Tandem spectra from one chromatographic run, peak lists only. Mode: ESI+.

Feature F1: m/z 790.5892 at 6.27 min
184.0722  20
649.5178  4
758.5674  3
782.5654  100
784.5643  3
785.5765  5

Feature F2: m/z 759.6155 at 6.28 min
86.0976  3
124.9997  7
184.0726  100
184.8507  2
184.8622  4
184.9594  7
185.0749  30
496.3384  3
497.3414  3
757.1435  16

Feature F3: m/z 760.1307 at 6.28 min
124.9998  4
184.0729  100
185.0759  28
186.0775  7
758.1372  3

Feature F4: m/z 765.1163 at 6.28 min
124.9998  4
184.0733  100
185.0765  29
186.0779  8
579.5352  6
580.5358  8
623.5011  17
624.5060  54
759.5717  18
760.5735  64

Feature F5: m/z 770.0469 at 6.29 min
184.0727  11
579.5323  10
580.5345  29
581.5426  14
623.5019  23
624.5044  100
721.4730  2
758.5660  8
759.5659  10
760.5733  22
764.5212  8
765.5226  54

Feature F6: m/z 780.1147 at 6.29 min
146.9821  2
184.0726  55
185.0754  7
575.4976  4
579.5319  9
580.5366  40
581.5388  21
597.4801  14
623.5026  8
624.5051  43
721.4733  21
752.5627  4
753.5695  3
758.5682  59
759.5728  100
760.5745  56
764.5253  9
765.5252  37
769.5910  3
770.5673  21

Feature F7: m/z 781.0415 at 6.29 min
146.9809  8
184.0727  89
185.0742  12
575.5015  15
579.5417  8
580.5365  15
581.5424  11
597.4839  44
598.4823  10
623.4880  5
624.5065  24
721.4733  47
721.5082  10
722.4681  4
722.4907  10
758.5707  98
759.5784  100
760.5773  73
761.5751  16
764.5172  3
765.5239  25
770.5593  17

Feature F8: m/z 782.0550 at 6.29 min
86.0980  3
125.0001  6
184.0735  100
184.8518  3
184.8643  3
184.9606  7
185.0663  4
185.1667  3
496.3399  5
780.0645  17
780.5529  3

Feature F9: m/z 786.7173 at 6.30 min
124.9996  3
184.0732  100
185.0760  23
186.0771  8
783.5724  68

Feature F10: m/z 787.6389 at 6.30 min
184.0728  100
185.0768  37
186.0767  35
187.0802  10
758.5726  18
758.6188  3
759.5598  5
782.5676  15
783.5699  75
785.5772  16

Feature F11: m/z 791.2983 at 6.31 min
184.0728  26
650.5202  2
758.5701  9
782.5692  100
783.5712  40
786.5826  20
787.5896  13

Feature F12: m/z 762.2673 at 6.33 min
184.0729  100
185.0757  43
186.0773  40
187.0801  8
756.5538  12
760.1391  4

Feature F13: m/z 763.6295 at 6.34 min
184.0730  100
185.0760  46
186.0774  50
187.0803  18
188.0824  6
579.5365  10
583.5478  3
623.5046  47
761.1589  3
761.5786  67

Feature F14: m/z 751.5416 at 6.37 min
184.0728  19
579.5308  100
720.5516  79
751.5458  5

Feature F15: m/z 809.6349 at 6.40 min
124.9995  5
184.0728  100
184.9604  4
185.0755  26
806.9954  13

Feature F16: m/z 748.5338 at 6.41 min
184.0727  21
185.0759  6
313.2737  14
361.2753  5
388.2617  3
599.5026  100
607.5073  3
740.5215  38

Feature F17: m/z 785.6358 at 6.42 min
86.0976  3
124.9998  7
184.0732  100
184.8507  2
184.8648  2
184.9604  6
185.0757  33
522.3529  2
523.3574  3
748.5723  2
783.0734  16

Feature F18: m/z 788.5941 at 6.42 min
125.0002  1
184.0732  35
185.0760  11
186.0774  5
187.0804  1
785.5889  24
788.5983  100

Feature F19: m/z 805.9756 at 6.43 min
184.0732  100
185.0761  3
623.5020  6
747.4924  7
784.5832  13
785.5888  17
786.5906  4
787.5882  2
788.5969  50

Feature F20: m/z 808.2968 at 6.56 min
86.0975  4
124.9997  9
184.0727  100
184.8506  4
184.8624  6
184.9588  9
185.0646  10
185.1666  8
478.3280  3
496.3385  8
552.3425  4
625.5161  4
805.9949  33

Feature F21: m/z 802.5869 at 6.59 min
184.0728  26
264.2683  3
622.5549  4
651.5313  3
784.6049  10
792.5898  100

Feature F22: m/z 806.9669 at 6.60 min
124.9989  2
184.0728  100
185.0750  3
623.4977  5
747.4917  5
784.5911  9
785.5881  5
786.5918  3
792.5848  9
802.5944  4

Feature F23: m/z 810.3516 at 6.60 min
124.9992  4
184.0723  100
184.9594  4
185.0751  27
186.0769  11
806.5652  3
807.5643  2
807.9982  14

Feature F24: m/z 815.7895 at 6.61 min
124.9993  2
184.0725  66
185.0754  13
186.0760  5
478.3285  2
806.5673  2
808.5854  2
810.5926  100

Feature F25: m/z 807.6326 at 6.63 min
184.0736  96
185.0764  4
364.2613  5
385.2750  15
607.5099  3
748.5264  20
784.5867  2
805.0135  2
807.6285  100

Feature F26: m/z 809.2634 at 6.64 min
86.0977  2
125.0002  4
184.0738  100
184.9611  3
185.0764  22
806.9985  11
807.5829  3

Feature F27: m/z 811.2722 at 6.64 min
124.9998  3
184.0737  100
185.0763  20
186.0777  3
809.0020  6
809.5880  5

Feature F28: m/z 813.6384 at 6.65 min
184.0733  100
185.0762  28
186.0774  16
810.5953  5
811.0053  3
811.6028  78

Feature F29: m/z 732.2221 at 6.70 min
86.0966  3
124.9998  3
184.0728  100
185.0767  9
589.5013  2
591.5218  4

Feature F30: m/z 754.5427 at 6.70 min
327.2885  3
609.5229  100
613.5180  19
750.5430  81
754.5374  16

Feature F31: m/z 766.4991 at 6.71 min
184.0732  26
625.5193  100
760.5851  11

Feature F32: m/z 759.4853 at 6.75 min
184.0729  100
185.0754  9
724.5274  4
744.5887  88

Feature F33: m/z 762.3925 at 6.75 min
124.9995  4
184.0731  100
185.0759  41
186.0775  20
759.5700  4
760.1490  9

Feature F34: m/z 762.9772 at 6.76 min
124.9996  4
184.0730  100
185.0760  35
186.0775  14
760.1490  4

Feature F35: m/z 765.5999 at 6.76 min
125.0000  4
184.0730  98
185.0762  34
186.0773  20
187.0795  3
580.5373  5
762.5883  100
763.5955  12
765.5969  89

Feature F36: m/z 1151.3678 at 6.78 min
184.0727  18
760.5837  16
761.5861  4
782.5671  16
783.5723  5
798.5997  100

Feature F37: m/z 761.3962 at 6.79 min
86.0975  4
124.9998  9
184.0726  100
184.8507  3
184.8622  5
184.9594  8
185.0749  32
496.3378  3
497.3420  4
578.5200  2
759.1510  19

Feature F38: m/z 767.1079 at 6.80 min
184.0727  11
185.0763  4
186.0778  5
579.5323  3
625.5189  3
626.5225  10
763.5948  4
764.5953  100

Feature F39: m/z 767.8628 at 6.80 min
184.0725  72
185.0729  3
339.2893  2
340.2968  2
579.5353  3
582.5285  3
625.5167  20
626.5215  100
627.5350  38
758.5632  3
760.5826  7
760.5990  3
763.5956  4
764.5956  77
766.1318  5

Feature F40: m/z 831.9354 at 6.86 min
124.9993  4
184.0729  76
185.0709  2
506.3605  3
524.3712  5
526.3256  3
627.5312  3
649.5147  15
773.5093  15
810.5975  100
811.6036  20
812.6065  6

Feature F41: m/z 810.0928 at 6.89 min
86.0974  3
124.9995  7
184.0728  100
184.8507  3
184.8636  3
184.9596  6
185.0653  5
185.1666  4
524.3699  5
526.3271  2
786.5969  3
808.0031  17

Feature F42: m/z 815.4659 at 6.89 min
124.9997  4
184.0729  96
185.0754  5
186.0778  5
506.3599  2
524.3694  4
786.5951  2
810.6002  100

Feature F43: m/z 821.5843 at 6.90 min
184.0727  26
185.0759  5
186.0767  4
649.5148  4
773.5140  4
786.5972  4
810.6003  64
811.6060  11
812.6106  3
813.6011  2
814.6125  8
815.6177  100

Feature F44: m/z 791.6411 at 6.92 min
184.0727  100
185.0757  51
186.0766  57
187.0806  16
188.0795  5
651.5275  7
789.5990  7

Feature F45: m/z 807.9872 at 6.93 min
184.0726  85
185.0751  6
603.5305  4
625.5151  13
651.5375  4
652.5380  57
749.5056  15
786.5977  86
787.6024  100
788.6070  31
790.6086  4
791.6125  8
793.5597  50

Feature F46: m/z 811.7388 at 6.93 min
86.0975  3
124.9996  7
184.0724  100
184.8505  2
184.9598  6
185.0750  31
524.3684  2
525.3732  3
809.0035  19

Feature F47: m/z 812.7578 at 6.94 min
124.9993  4
184.0728  100
185.0759  34
186.0773  13
810.0034  9

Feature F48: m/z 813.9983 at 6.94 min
124.9993  3
184.0730  100
185.0759  25
186.0773  12
811.0079  3

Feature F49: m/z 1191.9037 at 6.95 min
184.0723  28
185.0760  6
186.0768  3
786.5981  58
787.6037  36
788.6044  4
810.5997  30
811.6035  18
812.6128  4
813.6113  100
814.6169  16

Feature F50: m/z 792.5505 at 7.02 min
184.0728  15
185.0764  1
603.5361  1
651.5328  64
782.5681  1
783.5670  5
784.5814  57
786.5975  2
792.5603  100

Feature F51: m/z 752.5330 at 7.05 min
184.0728  4
356.2941  3
364.2617  16
369.3527  3
387.2888  39
388.2919  2
609.5227  10
611.5399  100
734.5686  36
750.5408  88

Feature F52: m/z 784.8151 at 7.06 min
184.0730  100
185.0763  3
774.6003  64
782.0729  2

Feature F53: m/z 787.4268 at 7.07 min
86.0974  2
124.9996  5
184.0730  100
184.9602  5
185.0754  26
524.3694  2
525.3737  2
785.0817  15

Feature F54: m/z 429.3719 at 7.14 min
149.0226  13
149.0951  2
163.1116  5
165.0902  26
167.0323  1
175.1117  2
177.0903  3
189.1251  1
191.1053  3
205.1210  4
215.1444  1
219.1382  2
233.1526  1
261.1852  1
275.1998  2
279.1585  1
303.2355  1
317.2470  1
391.2852  4
401.3394  2
411.3625  2
429.3723  100

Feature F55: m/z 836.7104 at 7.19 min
86.0978  3
124.9999  7
184.0733  100
184.8512  3
184.8643  3
184.9599  6
185.0660  5
185.1673  4
524.3716  5
552.3449  2
653.5486  2
833.9372  21

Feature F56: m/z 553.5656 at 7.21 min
252.2681  4
253.2712  4
264.2687  44
265.2722  46
282.2788  5
283.2818  6
505.5165  3
517.5167  10
535.5275  100

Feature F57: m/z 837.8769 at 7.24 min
124.9994  4
184.0731  100
185.0759  26
826.6217  3
834.9343  11

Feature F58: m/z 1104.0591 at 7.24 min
184.0732  42
185.0757  9
264.2681  8
516.5125  5
534.5230  87
552.5340  40
837.6201  100
838.6228  8
1104.0579  20

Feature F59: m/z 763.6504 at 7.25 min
124.9996  4
184.0732  100
185.0760  31
761.1583  9

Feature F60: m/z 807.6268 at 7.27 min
184.0730  35
185.0755  3
624.5698  6
653.5498  86
748.5615  10
762.6006  7
794.5942  100
807.6331  49

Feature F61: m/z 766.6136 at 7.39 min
184.0731  24
185.0751  1
186.0777  1
280.1172  1
389.3046  1
607.3232  1
608.3239  13
625.5560  1
764.1517  1
766.6115  100

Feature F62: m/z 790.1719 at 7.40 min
124.9998  4
184.0736  100
185.0763  25
186.0776  7
772.6199  5
788.0902  4

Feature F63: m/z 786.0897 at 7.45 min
184.0735  100
185.0757  3
738.6249  2
756.5831  2
784.0896  2

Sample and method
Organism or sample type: Mus musculus
Sample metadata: material: plasma; time: 10 months; treatment: maternal control diet plus BPA
Study: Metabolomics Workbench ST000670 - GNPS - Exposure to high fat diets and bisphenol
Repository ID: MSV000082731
